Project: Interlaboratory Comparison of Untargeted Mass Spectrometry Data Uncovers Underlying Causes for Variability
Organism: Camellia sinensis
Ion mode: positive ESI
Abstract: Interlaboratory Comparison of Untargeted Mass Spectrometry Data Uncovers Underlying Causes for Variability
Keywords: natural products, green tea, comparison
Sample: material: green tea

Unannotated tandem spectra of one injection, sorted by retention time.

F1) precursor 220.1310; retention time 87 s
strong (>30%): 90.0556 184.0972 202.1080
medium (5-30%): 72.0446 85.0653 91.0586 93.0707 95.0490 98.0238 103.0762 113.0610 116.0349 121.0658 124.0764 134.9574 142.0872 160.0978 165.0545 174.1122 178.9475 185.1001 203.1104
weak (<5%): 69.0704 79.0550 87.0801 97.9695 100.0397 119.0511 136.9322 156.1039 166.0887 178.1236

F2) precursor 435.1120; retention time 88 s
strong (>30%): 139.0392 207.0293 249.0411 267.0510 333.0620 375.0715
medium (5-30%): 163.0398 165.0195 179.0351 181.0489 191.0339 195.0282 205.0527 208.0336 219.0289 231.0307 268.0538 273.0311 274.0363 279.0509 334.0609 347.0744 373.0587 376.0757 417.0795 420.1183
weak (<5%): 186.0746 203.0349 209.0461 221.0421 251.0558 256.0268 269.0628 327.0362 371.0741 419.1060

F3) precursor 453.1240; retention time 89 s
strong (>30%): 207.0293 267.0506 375.0717 435.0921
medium (5-30%): 139.0394 165.0189 179.0343 181.0503 191.0347 219.0287 249.0402 268.0526 333.0597 376.0758 377.0761 436.0972
weak (<5%): 140.0450 163.0399 195.0284 205.0511 208.0331 220.0329 221.0441 231.0279 237.0392 261.0392 279.0507 334.0650 347.0777 357.0622 371.0772 399.0716 417.0832

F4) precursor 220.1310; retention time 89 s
strong (>30%): 90.0553 134.9572 165.0555
medium (5-30%): 79.0541 93.0712 97.9692 116.0344 119.0509 121.0673 124.0770 136.9310 141.9597 163.0386 178.1254 178.9463 184.0981 202.1073 205.0123
weak (<5%): 85.0645 98.0243 136.9542 137.9631 139.0066 139.0409 141.9350 142.0872 149.0296 166.0882 177.0192 177.0511 179.1259 180.9512 181.0760 182.9593 203.0321 203.1149

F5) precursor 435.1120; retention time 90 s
strong (>30%): 139.0393 179.0335 207.0286 249.0384 267.0508 319.0805 333.0619 375.0692
medium (5-30%): 140.0417 151.0429 163.0387 165.0190 169.0508 175.0426 181.0492 181.0619 181.0741 189.0536 191.0373 193.0473 205.0496 219.0283 221.0417 233.0412 235.0590 249.0510 251.0567 254.1026 294.0074 307.0367 320.0835 334.0695 347.0768 357.0621 376.0813 417.0739

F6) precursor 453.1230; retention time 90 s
strong (>30%): 375.0717 415.0563
medium (5-30%): 138.0676 139.0404 165.0186 179.0337 181.0493 207.0290 219.0282 249.0406 267.0499 333.0634 372.0540 376.0755 413.0607 416.0586 435.0921 436.0972
weak (<5%): 110.0684 140.0434 150.0561 163.0370 181.0716 191.0347 195.0271 221.0419 250.0456 268.0516 357.0608 371.0735 373.0553 377.0781 414.0657 417.0776

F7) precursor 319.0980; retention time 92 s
strong (>30%): 139.0398 151.0401 163.0394
medium (5-30%): 125.0246 152.0438 153.0567 169.0525 179.0338 181.0509 189.0560 193.0507 231.0652 233.0815 234.9928 237.0091 259.0611 269.0437 275.0541 280.9967 283.0616 301.0708 303.0496 305.0656
weak (<5%): 123.0477 153.0184 164.0432 183.0307 213.0533 219.0181 229.0494 241.0500 247.0608 255.0638 260.0625 287.0534 302.0721

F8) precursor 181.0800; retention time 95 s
strong (>30%): 97.9695 141.9596 163.0400
medium (5-30%): 95.9750 98.9625 98.9712 100.9333 113.9647 135.0441 137.0831 138.0659 139.0399 153.0417 154.0508 163.0637 164.0436
weak (<5%): 56.9420 74.9539 84.9595 107.0503 108.0582 110.0533 110.0620 110.0714 121.0660 123.0462 136.0455 136.0779 138.0808 139.9633 142.9595 145.0287 153.0589 164.0658 165.0156 165.0273

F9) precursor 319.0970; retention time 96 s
strong (>30%): 139.0399 151.0401 163.0385 181.0516
medium (5-30%): 152.0430 153.0162 153.0555 155.0344 169.0502 179.0342 189.0553 193.0489 231.0654 233.0807 241.0518 255.0685 259.0599 261.0759 269.0442 287.0575 301.0719 305.0640
weak (<5%): 123.0469 127.0394 135.0469 140.0459 164.0443 165.0488 175.0417 215.0700 243.0639 260.0613 275.0561 283.0607 302.0770 303.0476

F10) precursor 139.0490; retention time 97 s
strong (>30%): 98.9613 98.9844 100.9588 102.0128 111.0453 121.0293
medium (5-30%): 60.9872 65.0389 67.0524 68.9982 76.9978 77.0401 79.0198 80.9454 80.9763 83.0533 86.0030 93.0341 95.0498 96.9581 97.9694 107.0004 115.0539 120.0250 121.0807 122.0329 125.0220
weak (<5%): 81.0362 99.9987

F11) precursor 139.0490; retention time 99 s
strong (>30%): 98.9619 98.9845 102.0136 111.0444 115.0556
medium (5-30%): 60.9862 65.0389 67.0539 79.0194 80.9732 81.0342 86.0050 93.0351 95.0520 96.9592 97.0286 97.9694 99.0372 100.9567 109.0300 110.0697 112.0451 114.0552 116.0648 121.0245 121.0350 123.0438 126.0309
weak (<5%): 58.9876 67.9912 68.9960 80.9489 83.0480 95.0881 98.0359 100.9655

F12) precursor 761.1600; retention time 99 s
strong (>30%): 139.0400
medium (5-30%): 140.0430 153.0188 591.1175 635.1060
weak (<5%): 163.0410 333.0633 423.0703 441.0785 453.0829 465.0888 573.1047
